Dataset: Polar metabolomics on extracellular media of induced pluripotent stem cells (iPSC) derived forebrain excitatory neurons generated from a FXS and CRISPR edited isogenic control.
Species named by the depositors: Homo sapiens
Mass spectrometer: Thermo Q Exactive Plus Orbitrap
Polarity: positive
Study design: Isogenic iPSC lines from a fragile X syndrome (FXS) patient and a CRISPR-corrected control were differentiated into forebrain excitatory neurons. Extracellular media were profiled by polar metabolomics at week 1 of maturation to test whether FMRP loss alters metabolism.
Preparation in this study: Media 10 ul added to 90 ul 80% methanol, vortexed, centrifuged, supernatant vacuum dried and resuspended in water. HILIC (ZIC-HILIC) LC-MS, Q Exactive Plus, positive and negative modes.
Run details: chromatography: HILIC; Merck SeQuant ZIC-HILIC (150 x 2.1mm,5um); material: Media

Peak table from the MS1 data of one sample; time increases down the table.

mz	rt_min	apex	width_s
158.118	0.05	5.1e5	115
140.082	0.10	4.2e5	38
146.980	0.12	4.6e5	6
181.134	0.20	4.2e4	23
238.199	0.20	3.4e4	6
245.150	0.20	2.4e4	15
175.090	0.24	3.1e4	26
238.180	0.29	2.9e4	12
238.118	0.29	2.7e4	9
182.190	0.29	2.5e4	15
118.099	0.32	3.5e4	10
335.158	0.32	3.4e4	15
119.061	0.32	2.5e4	15
160.076	0.34	3.3e4	10
182.129	0.34	3.1e4	16
164.071	0.34	2.8e4	12
149.107	0.34	2.4e4	10
221.103	0.37	3.3e4	16
183.078	0.37	3.2e4	7
118.123	0.37	3.2e4	12
128.144	0.41	3.5e4	29
178.115	0.41	2.8e4	20
180.088	0.44	4.0e4	42
193.095	0.44	3.3e4	16
106.065	0.46	3.1e4	26
272.185	0.46	2.8e4	19
217.105	0.49	3.2e4	9
227.117	0.51	3.7e4	29
178.132	0.51	3.6e4	17
550.628	0.51	3.1e4	25
108.069	0.54	3.3e4	31
133.097	0.54	3.2e4	31
164.101	0.54	2.8e4	16
147.080	0.54	2.8e4	10
150.055	0.54	2.6e4	12
108.064	0.56	5.9e4	95
208.170	0.56	3.5e4	41
168.076	0.58	9.6e4	108
147.092	0.58	3.9e4	54
224.114	0.58	3.6e4	10
200.093	0.58	3.5e4	65
183.124	0.58	3.4e4	20
161.129	0.58	3.1e4	16
183.078	0.61	3.7e4	9
74.072	0.63	3.4e4	52
240.170	0.63	2.7e4	12
87.100	0.68	3.7e4	12
141.102	0.70	1.5e5	122
112.051	0.70	1.4e5	121
202.108	0.70	1.1e5	121
209.103	0.70	5.3e4	63
179.118	0.70	4.6e4	93
141.085	0.70	3.7e4	41
192.113	0.70	3.7e4	22
111.044	0.70	3.6e4	38
199.108	0.70	3.5e4	49
222.149	0.70	3.4e4	19
146.071	0.70	3.4e4	17
159.076	0.70	3.3e4	19
169.142	0.70	2.6e4	15
109.076	0.73	3.1e5	119
164.082	0.73	1.2e5	122
147.055	0.73	8.7e4	116
131.061	0.73	7.7e4	80
160.087	0.73	4.3e4	68
144.077	0.73	4.0e4	54
164.118	0.73	4.0e4	38
178.086	0.73	3.9e4	25
88.051	0.73	3.6e4	65
101.060	0.73	3.2e4	23
219.124	0.73	2.9e4	17
106.087	0.75	2.2e5	115
130.154	0.75	5.9e4	35
663.454	0.75	3.7e4	9
178.036	0.75	3.4e4	17
89.060	0.75	3.2e4	17
175.090	0.75	2.7e4	16
138.103	0.78	1.4e5	121
124.112	0.78	3.4e4	22
335.196	0.78	2.4e4	13
130.098	0.80	9.6e4	119
168.102	0.80	4.3e4	108
189.123	0.80	3.1e4	13
141.983	0.83	4.6e4	19
213.094	0.83	4.5e4	71
135.055	0.83	3.6e4	61
134.097	0.83	3.0e4	51
152.118	0.85	3.4e4	39
157.989	0.85	3.4e4	22
199.152	0.87	5.2e4	105
296.051	0.87	3.2e4	35
130.154	0.90	8.7e4	16
297.220	0.90	4.5e4	31
190.097	0.90	4.4e4	44
191.085	0.90	4.1e4	113
133.097	0.90	3.9e4	22
178.129	0.90	3.3e4	25
119.061	0.90	3.3e4	17
250.093	0.90	3.2e4	16
112.059	0.90	3.2e4	41
208.144	0.90	3.2e4	29
149.060	0.90	3.1e4	41
208.119	0.90	3.0e4	20
121.076	0.92	1.3e5	118
230.139	0.92	4.3e4	100
137.059	0.92	3.5e4	25
182.118	0.92	3.5e4	42
107.050	0.92	3.4e4	12
136.051	0.92	3.2e4	33
188.129	0.92	3.1e4	16
175.123	0.92	2.6e4	9
174.055	0.95	3.7e4	28
101.116	0.95	3.7e4	9
164.071	0.95	3.6e4	32
145.097	0.97	1.2e5	118
208.022	0.97	4.4e4	20
231.134	0.97	2.9e4	10
210.124	0.97	2.9e4	9
194.137	1.00	4.1e4	54
106.065	1.00	3.9e4	61
116.090	1.00	3.4e4	17
123.081	1.02	4.1e4	32
159.076	1.02	3.0e4	10
177.066	1.02	2.9e4	13
140.082	1.04	4.3e5	29
166.098	1.04	1.6e5	119
175.087	1.04	3.8e4	32
165.066	1.04	3.6e4	29
182.129	1.04	3.4e4	38
128.144	1.04	3.2e4	17
133.101	1.04	3.1e4	9
143.118	1.07	1.1e5	118
118.123	1.07	4.8e4	87
89.108	1.07	3.9e4	63
221.103	1.07	3.7e4	19
204.030	1.09	5.4e4	92
257.960	1.09	2.9e4	12
131.156	1.14	4.9e4	32
277.095	1.14	3.5e4	10
222.149	1.17	4.1e4	6
335.158	1.17	3.5e4	83
86.072	1.17	2.9e4	13
208.108	1.17	2.5e4	17
257.149	1.19	5.0e4	71
102.055	1.19	3.9e4	9
147.092	1.19	3.2e4	17
145.108	1.19	2.6e4	22
151.098	1.21	2.7e5	122
187.144	1.21	4.4e4	103
145.076	1.21	4.0e4	31
101.060	1.21	3.8e4	32
111.044	1.21	3.4e4	13
550.628	1.21	3.0e4	23
136.087	1.24	4.6e5	121
198.149	1.24	4.4e5	105
122.071	1.24	3.6e5	125
126.066	1.24	2.9e5	121
128.082	1.24	2.2e5	118
125.082	1.24	2.1e5	121
152.093	1.24	4.9e4	90
101.116	1.24	4.0e4	22
158.093	1.24	3.7e4	42
208.119	1.24	3.4e4	28
140.082	1.26	4.8e5	54
99.056	1.26	3.5e5	121
85.077	1.26	3.3e5	119
114.128	1.26	2.6e5	119
148.087	1.26	2.3e5	119
138.066	1.26	2.3e5	122
154.098	1.26	2.2e5	121
128.107	1.26	1.1e5	118
168.113	1.26	1.0e5	118
208.023	1.26	5.5e4	28
84.064	1.26	3.7e4	47
188.107	1.26	3.0e4	19
152.082	1.29	2.4e5	119
156.991	1.29	8.0e4	109
157.170	1.29	5.5e4	38
337.296	1.29	4.3e4	36
209.201	1.29	4.3e4	32
118.092	1.29	4.3e4	92
149.074	1.29	4.2e4	87
225.123	1.29	4.2e4	49
368.425	1.29	4.1e4	49
240.170	1.29	3.2e4	16
154.050	1.29	3.1e4	10
234.135	1.29	3.1e4	17
169.068	1.29	2.9e4	12
180.150	1.29	2.6e4	13
194.104	1.31	4.2e4	31
159.076	1.31	3.8e4	10
169.142	1.31	3.5e4	54
131.126	1.33	6.4e4	71
212.085	1.33	4.1e4	20
119.061	1.33	3.4e4	17
100.051	1.36	8.9e4	118
156.138	1.36	3.5e4	23
158.986	1.36	3.4e4	12
192.113	1.36	2.8e4	7
212.106	1.38	3.8e4	9
159.100	1.43	5.5e4	96
196.080	1.46	4.4e4	13
140.107	1.46	4.1e4	95
140.118	1.46	3.3e4	15
293.222	1.46	3.1e4	25
131.082	1.48	6.8e4	105
83.086	1.48	4.1e4	68
224.114	1.48	3.4e4	33
215.158	1.48	3.1e4	16
213.123	1.50	4.6e4	113
178.086	1.50	2.8e4	20
211.144	1.53	3.0e4	22
134.071	1.55	2.3e5	121
99.092	1.55	1.8e5	121
126.103	1.55	1.7e5	122
167.093	1.55	1.2e5	121
128.090	1.55	5.3e4	115
134.118	1.55	4.1e4	79
139.061	1.55	3.5e4	33
206.117	1.55	3.0e4	33
146.118	1.58	1.6e5	81
144.113	1.58	5.2e4	112
164.118	1.58	3.0e4	20
109.040	1.58	2.5e4	15
206.154	1.60	2.1e5	58
118.083	1.60	9.0e4	28
124.039	1.60	5.0e4	106
181.134	1.60	3.7e4	49
135.055	1.60	3.1e4	12
208.170	1.60	3.1e4	28
283.165	1.63	3.1e4	28
178.131	1.65	5.4e4	36
98.985	1.65	2.7e4	15
105.074	1.65	2.4e4	10
177.139	1.67	4.6e4	89
114.075	1.67	3.9e4	97
186.087	1.67	3.7e4	9
245.150	1.67	3.6e4	25
178.036	1.67	3.3e4	39
192.124	1.67	3.3e4	29
269.211	1.67	3.1e4	29
207.157	1.67	3.0e4	32
164.101	1.67	2.6e4	13
178.116	1.70	5.1e4	12
200.128	1.70	4.3e4	109
182.118	1.70	4.1e4	45
252.025	1.70	4.0e4	99
176.107	1.70	2.8e4	9
261.088	1.70	2.5e4	13
234.918	1.72	4.2e4	63
136.112	1.72	3.2e4	12
141.139	1.75	3.8e4	16
128.126	1.75	3.8e4	22
296.051	1.75	3.3e4	26
421.173	1.75	3.0e4	12
159.121	1.75	2.9e4	16
133.097	1.77	4.4e4	44
114.111	1.77	4.3e4	38
73.085	1.77	3.0e4	12
232.154	1.80	2.9e4	19
140.093	1.80	2.6e4	9
225.131	1.82	1.1e5	67
234.149	1.82	3.2e4	17
238.199	1.84	1.6e5	41
141.983	1.84	4.2e4	29
163.133	1.84	3.7e4	12
152.118	1.84	3.4e4	44
192.009	1.84	3.3e4	12
209.103	1.84	3.2e4	10
163.075	1.84	3.2e4	7
201.114	1.84	3.1e4	28
178.061	1.84	3.0e4	15
214.984	1.84	2.7e4	9
104.071	1.87	4.9e5	55
118.082	1.87	9.8e4	73
170.092	1.87	9.0e4	121
178.115	1.87	5.2e4	74
71.061	1.87	4.9e4	38
257.149	1.87	4.5e4	32
222.149	1.87	4.2e4	41
107.050	1.87	3.5e4	29
628.194	1.89	1.5e5	10
311.126	1.89	1.3e5	9
199.217	1.89	1.1e5	23
776.232	1.89	8.7e4	9
777.232	1.89	7.6e4	7
704.213	1.89	5.9e4	7
851.251	1.89	4.6e4	7
850.251	1.89	4.3e4	6
355.070	1.89	3.8e4	7
140.107	1.89	3.4e4	7
371.101	1.92	1.6e5	10
702.214	1.92	1.2e5	9
554.176	1.92	1.1e5	7
223.064	1.92	1.0e5	7
182.190	1.94	9.1e4	33
445.120	1.94	6.0e4	7
297.082	1.94	5.3e4	6
532.439	1.94	3.6e4	6
132.089	1.94	3.3e4	38
160.076	1.97	4.3e4	63
129.139	1.97	3.2e4	12
448.328	1.99	2.6e5	7
155.154	1.99	2.0e5	110
113.060	1.99	1.6e5	122
415.211	1.99	1.3e5	6
378.212	1.99	1.2e5	6
123.117	1.99	4.8e4	6
432.238	2.01	2.4e5	9
105.070	2.01	2.1e5	16
97.065	2.01	1.9e5	6
398.241	2.01	9.5e4	7
95.086	2.01	9.4e4	4
279.232	2.01	8.1e4	6
404.207	2.04	4.2e5	10
97.026	2.06	3.3e5	17
470.031	2.06	2.9e5	8
136.056	2.06	2.2e5	10
470.464	2.08	4.2e5	13
469.814	2.08	4.0e5	14
109.051	2.08	2.0e5	13
963.266	2.08	1.7e5	17
104.362	2.11	4.6e5	10
160.062	2.11	4.4e5	13
135.053	2.11	1.7e5	17
195.005	2.13	4.5e5	13
117.785	2.13	2.3e5	14
98.982	2.13	2.0e5	14
149.000	2.13	1.4e5	13
465.229	2.13	1.1e5	11
71.049	2.15	5.1e5	10
284.206	2.15	5.1e5	10
471.102	2.15	3.4e5	13
137.046	2.15	2.6e5	13
470.039	2.18	4.9e5	8
223.154	2.18	3.5e5	8
470.257	2.18	2.3e5	11
283.057	2.18	2.0e5	11
206.088	2.18	1.9e5	10
206.131	2.18	1.9e5	16
206.073	2.18	1.6e5	16
141.091	2.18	1.1e5	11
279.093	2.20	5.1e5	14
493.129	2.20	4.6e5	28
508.100	2.20	3.8e5	18
681.231	2.20	2.7e5	26
983.242	2.20	2.6e5	16
103.076	2.20	1.2e5	8
456.128	2.23	2.8e5	8
97.065	2.25	1.8e5	13
169.086	2.25	1.0e5	16
123.081	2.27	4.4e5	17
101.060	2.27	8.9e4	16
236.128	2.30	2.3e5	10
353.047	2.30	1.3e5	6
703.212	2.30	9.8e4	17
106.806	2.30	4.2e4	6
442.112	2.32	4.7e5	9
476.306	2.32	1.4e5	9
198.185	2.32	1.1e5	10
95.086	2.32	1.1e5	14
183.102	2.32	7.6e4	17
228.196	2.32	5.8e4	10
98.072	2.34	5.3e5	7
230.248	2.34	2.0e5	10
209.138	2.34	1.3e5	9
383.217	2.34	1.1e5	65
302.125	2.34	9.3e4	17
150.091	2.34	7.7e4	10
211.144	2.34	5.5e4	13
778.283	2.37	3.8e5	7
304.248	2.37	2.5e5	10
432.280	2.37	2.1e5	9
165.031	2.37	1.6e5	9
365.207	2.37	1.4e5	85
262.237	2.37	1.2e5	7
400.244	2.37	1.2e5	34
214.144	2.37	1.0e5	58
206.135	2.37	9.7e4	11
412.143	2.37	9.6e4	11
115.076	2.37	9.5e4	16
318.119	2.37	9.0e4	13
206.154	2.37	8.3e4	36
223.119	2.37	8.1e4	20
167.154	2.37	6.9e4	9
133.101	2.37	3.7e4	20
388.254	2.39	3.5e5	9
558.196	2.39	3.4e5	10
152.071	2.39	2.8e5	10
239.106	2.39	2.7e5	9
800.265	2.39	1.2e5	6
202.144	2.39	7.5e4	16
208.169	2.39	7.4e4	7
224.074	2.39	6.9e4	6
626.180	2.39	4.7e4	6
331.129	2.42	3.2e5	9
869.237	2.42	3.1e5	7
891.219	2.42	1.9e5	7
156.138	2.42	7.9e4	14
256.154	2.42	6.0e4	6
